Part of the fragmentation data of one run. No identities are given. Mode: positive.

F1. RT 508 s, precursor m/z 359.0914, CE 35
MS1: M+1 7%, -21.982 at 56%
173.0295 5
191.0401 100

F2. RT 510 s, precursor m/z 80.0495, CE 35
42.0416 9
44.0462 27
45.9043 5
46.0511 6
48.0745 5
60.0743 28
61.0917 16
62.0884 100
80.0492 16

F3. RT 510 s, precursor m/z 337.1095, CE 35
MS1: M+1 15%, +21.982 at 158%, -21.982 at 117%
173.0296 6
191.0402 100

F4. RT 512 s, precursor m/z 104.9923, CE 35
44.0494 62
45.0334 45
50.0265 41
58.0651 100
60.0806 98

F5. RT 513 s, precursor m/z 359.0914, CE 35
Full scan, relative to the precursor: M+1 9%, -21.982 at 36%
173.0296 5
191.0402 100

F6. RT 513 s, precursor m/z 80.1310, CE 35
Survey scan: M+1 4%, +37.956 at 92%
44.0462 34
60.0743 23
61.0917 7
62.0884 100

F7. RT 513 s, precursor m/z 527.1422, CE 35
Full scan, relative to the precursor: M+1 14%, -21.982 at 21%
191.0401 100
213.0222 2
359.0908 15
381.0728 2
527.1409 3

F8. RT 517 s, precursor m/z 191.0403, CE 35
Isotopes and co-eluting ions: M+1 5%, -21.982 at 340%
44.0493 49
45.0334 49
62.9815 99
66.9109 29
191.0396 100

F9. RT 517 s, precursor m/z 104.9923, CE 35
44.0493 78
45.0334 61
48.0155 26
58.0650 60
60.0805 100
64.0155 76
77.0382 28
95.0488 39

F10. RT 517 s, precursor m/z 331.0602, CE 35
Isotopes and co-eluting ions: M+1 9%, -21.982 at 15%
159.0140 6
159.9980 14
177.0246 100

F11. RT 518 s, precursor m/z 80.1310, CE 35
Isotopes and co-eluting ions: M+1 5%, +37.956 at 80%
42.0417 5
44.0462 37
55.0730 6
60.0743 35
61.0916 7
62.0884 100
66.0701 5

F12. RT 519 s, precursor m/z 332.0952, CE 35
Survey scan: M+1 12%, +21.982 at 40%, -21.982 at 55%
55.0175 33
71.0968 34
119.8970 31
135.0436 33
143.0310 39
149.0594 44
177.0242 100
178.0284 66
188.9486 33
190.9598 35
226.0682 37
296.7754 34
314.0846 52
332.0948 66

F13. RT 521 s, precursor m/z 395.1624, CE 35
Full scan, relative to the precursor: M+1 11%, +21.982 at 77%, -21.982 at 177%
87.9766 6
159.0500 10
177.0606 31
203.0397 6
220.0663 100

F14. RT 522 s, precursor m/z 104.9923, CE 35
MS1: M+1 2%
44.0494 58
44.9649 30
45.0334 46
52.9471 40
58.0649 73
60.0806 100
64.0156 74
95.0491 40

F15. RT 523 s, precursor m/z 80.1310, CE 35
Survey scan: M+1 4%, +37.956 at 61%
42.0417 8
44.0462 32
60.0743 31
60.9057 5
61.0918 10
62.0884 100

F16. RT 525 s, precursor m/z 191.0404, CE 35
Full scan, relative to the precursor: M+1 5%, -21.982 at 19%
45.0334 33
55.0545 28
62.9815 77
75.1045 30
106.1246 32
148.1115 41
191.0397 100

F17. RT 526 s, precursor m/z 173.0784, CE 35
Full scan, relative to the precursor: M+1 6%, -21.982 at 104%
44.0494 26
58.0260 27
70.0650 32
86.0962 52
91.0541 31
128.9815 33
173.0776 100

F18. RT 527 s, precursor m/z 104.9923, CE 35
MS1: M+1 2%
43.9125 52
44.0493 79
45.0333 71
48.0212 47
51.0227 81
58.0649 100
60.0805 100
64.0155 92
95.0488 86

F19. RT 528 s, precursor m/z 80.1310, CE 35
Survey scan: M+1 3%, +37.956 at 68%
42.0416 6
44.0462 28
48.0744 7
60.0743 32
61.0916 9
62.0884 100

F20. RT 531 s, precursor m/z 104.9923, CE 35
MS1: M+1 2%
43.0177 27
44.0493 70
55.9274 28
58.0649 75
60.0805 100
64.0156 35
95.0489 54

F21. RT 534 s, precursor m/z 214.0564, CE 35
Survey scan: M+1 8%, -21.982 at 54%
43.0341 72
56.0795 69
64.0046 64
100.9665 71
108.0554 80
110.0710 99
144.8327 85
214.0555 100

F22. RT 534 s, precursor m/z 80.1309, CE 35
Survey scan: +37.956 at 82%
42.0417 11
42.9835 5
44.0462 25
60.0743 29
62.0884 100
62.9987 6
70.0188 7
71.9980 5
73.9637 6

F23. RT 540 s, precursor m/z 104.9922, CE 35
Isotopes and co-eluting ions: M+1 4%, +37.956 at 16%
44.0493 87
45.0333 76
51.0227 57
55.0292 54
58.0650 61
60.0806 81
69.0682 47
95.0418 52
95.0489 100

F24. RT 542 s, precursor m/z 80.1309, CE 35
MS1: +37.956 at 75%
42.0416 10
44.0462 34
51.0820 6
53.0385 6
56.0817 5
58.0698 6
60.0743 21
61.0917 6
62.0884 100

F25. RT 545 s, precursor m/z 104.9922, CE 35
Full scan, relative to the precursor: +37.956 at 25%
42.0337 31
44.0493 100
50.9140 38
58.0649 48
64.0156 45
72.9581 33
87.8791 31
95.0488 55
100.9699 33

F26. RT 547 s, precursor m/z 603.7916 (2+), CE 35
120.0803 52
169.0603 8
175.1186 11
284.0872 18
302.0978 14
388.2294 6
403.1606 16
421.1709 8
431.1556 17
445.2512 42
449.1661 7
516.2447 7
544.2396 16
562.2501 11
574.2936 45
575.2963 8
603.7905 74
615.2769 9
645.3303 100
646.3332 20
758.4142 32
759.4182 8

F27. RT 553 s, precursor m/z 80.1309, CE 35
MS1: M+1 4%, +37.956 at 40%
41.9641 6
44.0462 36
60.0743 33
61.0917 8
62.0884 100
66.9221 6

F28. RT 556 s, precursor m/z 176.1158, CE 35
43.0289 3
60.0553 40
61.0524 7
61.0587 9
70.0648 80
71.0682 100
72.0805 3
73.0838 3
116.0701 4
117.0735 12
131.1003 3

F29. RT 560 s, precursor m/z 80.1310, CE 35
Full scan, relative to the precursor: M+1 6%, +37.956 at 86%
40.0672 7
42.0417 8
43.9980 6
44.0462 33
60.0743 29
61.0917 9
62.0884 100
73.0443 6

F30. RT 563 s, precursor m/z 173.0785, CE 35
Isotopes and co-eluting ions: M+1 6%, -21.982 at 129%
69.0333 40
70.0648 40
98.1221 37
173.0780 100

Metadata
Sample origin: Homo sapiens
Mass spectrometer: Thermo Orbitrap Fusion Lumos Tribrid
Study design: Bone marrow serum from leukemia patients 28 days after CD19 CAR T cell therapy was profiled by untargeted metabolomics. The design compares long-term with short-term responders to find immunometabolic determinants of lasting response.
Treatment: CD19 CAR T cell therapy
Method: HILIC positive
Material: bone marrow serum
Clinical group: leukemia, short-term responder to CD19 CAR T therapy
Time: day 28 after CAR T infusion
Data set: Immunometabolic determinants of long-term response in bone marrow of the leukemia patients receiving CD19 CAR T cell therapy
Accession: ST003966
